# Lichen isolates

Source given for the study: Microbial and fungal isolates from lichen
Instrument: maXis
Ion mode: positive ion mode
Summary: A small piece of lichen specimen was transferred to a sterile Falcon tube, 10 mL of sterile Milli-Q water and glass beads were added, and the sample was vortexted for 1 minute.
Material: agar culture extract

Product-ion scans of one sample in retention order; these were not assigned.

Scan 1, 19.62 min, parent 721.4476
685.436; 1000
719.473; 288
563.321; 205
719.425; 200
686.466; 172
408.208; 163
717.449; 157
422.222; 139
628.467; 139
576.523; 137
479.336; 133
315.906; 129
663.444; 129
678.602; 126
717.630; 124
133.109; 122
624.984; 122
630.444; 118

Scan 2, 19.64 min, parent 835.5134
173.076; 1000
174.078; 231
421.352; 111
394.307; 91
159.093; 88
175.126; 88
287.175; 88
176.120; 86
107.082; 83
329.254; 75
381.252; 73
409.139; 73
774.802; 73
147.119; 72
393.295; 70
719.322; 70
795.560; 70
833.569; 70

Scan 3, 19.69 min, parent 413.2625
413.264; 1000
302.135; 144
372.164; 115
411.262; 104
297.165; 73
330.282; 70
269.745; 64
262.285; 63
273.037; 57
371.153; 53
297.107; 51
301.138; 51
315.176; 51
375.011; 50
411.293; 49
159.109; 46
396.252; 46
379.165; 45

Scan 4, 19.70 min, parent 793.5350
793.543; 1000
511.286; 178
136.109; 89
537.304; 88
512.298; 80
791.719; 69
617.515; 39
538.307; 39
265.256; 38
539.292; 35
618.524; 30
539.327; 29
791.558; 29
790.551; 27
438.333; 25
313.269; 25
721.109; 25
301.235; 24

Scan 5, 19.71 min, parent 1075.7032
685.437; 1000
686.443; 616
413.265; 413
414.269; 239
687.450; 178
1075.717; 166
902.569; 155
688.451; 123
226.953; 108
901.580; 105
415.259; 94
348.857; 79
430.913; 79
771.662; 79
903.600; 78
217.140; 75
221.820; 75
158.971; 73

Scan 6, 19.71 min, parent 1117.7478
685.434; 1000
455.309; 570
686.437; 320
456.313; 275
455.274; 256
687.443; 199
902.597; 148
901.586; 140
1117.734; 140
817.518; 123
459.318; 119
461.346; 108
282.959; 104
816.204; 104
155.063; 97
493.131; 97
358.198; 95
253.109; 93

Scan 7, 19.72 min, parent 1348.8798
685.433; 1000
686.438; 512
1348.889; 219
687.446; 164
902.580; 87
901.595; 81
688.453; 78
555.566; 65
431.922; 63
685.653; 62
835.612; 62
704.392; 61
537.504; 59
168.790; 58
685.561; 57
687.499; 57
1062.176; 57
430.909; 55

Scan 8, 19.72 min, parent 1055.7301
685.432; 1000
393.297; 812
686.441; 632
394.304; 210
901.577; 70
397.280; 68
687.443; 68
395.311; 58
817.510; 52
685.181; 44
902.591; 44

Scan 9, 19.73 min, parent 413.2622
413.266; 1000
301.144; 167
411.301; 75
372.182; 70
411.356; 70
136.947; 60
330.241; 56
309.725; 53
410.268; 53
171.005; 52
189.018; 52
260.181; 52
349.179; 52
338.836; 49
410.748; 49
164.174; 48
371.169; 47
368.964; 41

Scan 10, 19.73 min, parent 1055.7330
685.437; 1000
393.297; 800
686.437; 507
394.301; 151
687.439; 134
1055.738; 109
688.436; 56
395.309; 56
901.587; 51

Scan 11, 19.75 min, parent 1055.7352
685.434; 1000
393.297; 787
686.438; 485
394.298; 221
1055.738; 138
687.440; 106

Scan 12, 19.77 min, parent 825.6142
393.295; 1000
455.310; 407
394.301; 374
456.309; 266
313.271; 143
825.609; 130
823.562; 124
226.950; 116
217.103; 98
498.895; 98
393.368; 96
459.389; 96
391.137; 89
685.460; 85
746.991; 81
269.931; 79
686.664; 78
146.119; 76

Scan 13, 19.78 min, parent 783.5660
393.295; 1000
413.265; 502
394.300; 278
122.098; 252
118.119; 217
414.270; 176
685.437; 174
395.303; 128
410.276; 122
409.271; 105
301.142; 98
687.464; 96
455.312; 84
412.840; 77
118.059; 75
124.099; 74
634.863; 72
780.534; 72

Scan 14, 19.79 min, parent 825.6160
393.295; 1000
455.315; 541
394.299; 416
161.110; 144
313.263; 127
395.306; 112
823.553; 112
456.268; 109
315.175; 98
270.818; 82
308.085; 78
106.047; 76
141.124; 74
461.329; 74
621.910; 71
822.607; 71
226.953; 70
362.924; 70

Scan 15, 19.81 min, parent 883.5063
217.105; 1000
815.526; 214
218.108; 185
883.513; 183
515.445; 168
816.523; 95
393.293; 73
219.109; 61
533.268; 61
817.539; 54
225.195; 51
531.829; 42
798.525; 42
205.850; 41
559.276; 41

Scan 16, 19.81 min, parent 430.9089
393.296; 1000
226.951; 290
429.209; 138
394.313; 127
429.324; 78
189.069; 75
141.082; 71
250.872; 69
63.925; 68
362.922; 66
428.315; 66
228.964; 63
411.096; 61
393.207; 60
406.652; 58
158.959; 57
159.976; 57
169.917; 57

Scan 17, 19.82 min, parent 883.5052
217.105; 1000
218.106; 108
815.519; 100
816.527; 96
515.439; 74
393.296; 64

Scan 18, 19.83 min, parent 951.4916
815.524; 1000
816.536; 352
533.269; 330
951.505; 250
226.958; 206
336.932; 168
505.030; 146
817.535; 139
287.152; 128
286.176; 124
536.305; 117
585.554; 117
265.973; 115
301.221; 115
902.651; 115
664.431; 108
393.357; 97
436.214; 97

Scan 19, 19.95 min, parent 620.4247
620.429; 1000
226.950; 317
158.960; 222
485.921; 114
213.021; 106
555.387; 106
566.995; 106
576.954; 104
358.374; 99
618.405; 99
129.985; 95
115.996; 93
295.034; 91
507.133; 89
265.958; 85
351.143; 85
606.814; 85
237.143; 83

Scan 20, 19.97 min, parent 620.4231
620.430; 1000
158.965; 156
226.949; 156
362.924; 100
324.232; 91
90.981; 77
314.977; 76
542.920; 74
556.852; 74
386.056; 71
482.099; 71
540.872; 70
564.950; 70
173.080; 67
431.979; 67
482.256; 67
200.947; 65
352.899; 65

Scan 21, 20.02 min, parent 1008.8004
226.950; 1000
430.910; 288
566.889; 205
770.847; 140
770.890; 124
940.809; 124
431.910; 119
362.925; 104
227.951; 100
158.962; 94
498.900; 88
838.838; 83
941.329; 81
984.825; 81
686.423; 80
395.891; 75
1005.640; 74
510.407; 72

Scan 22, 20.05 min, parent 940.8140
226.951; 1000
430.914; 419
498.901; 235
906.823; 222
872.832; 206
702.845; 196
838.839; 193
227.952; 176
702.880; 176
566.891; 161
634.873; 147
158.961; 138
770.866; 106
294.938; 100
362.923; 99
770.847; 87
242.926; 80
657.155; 77
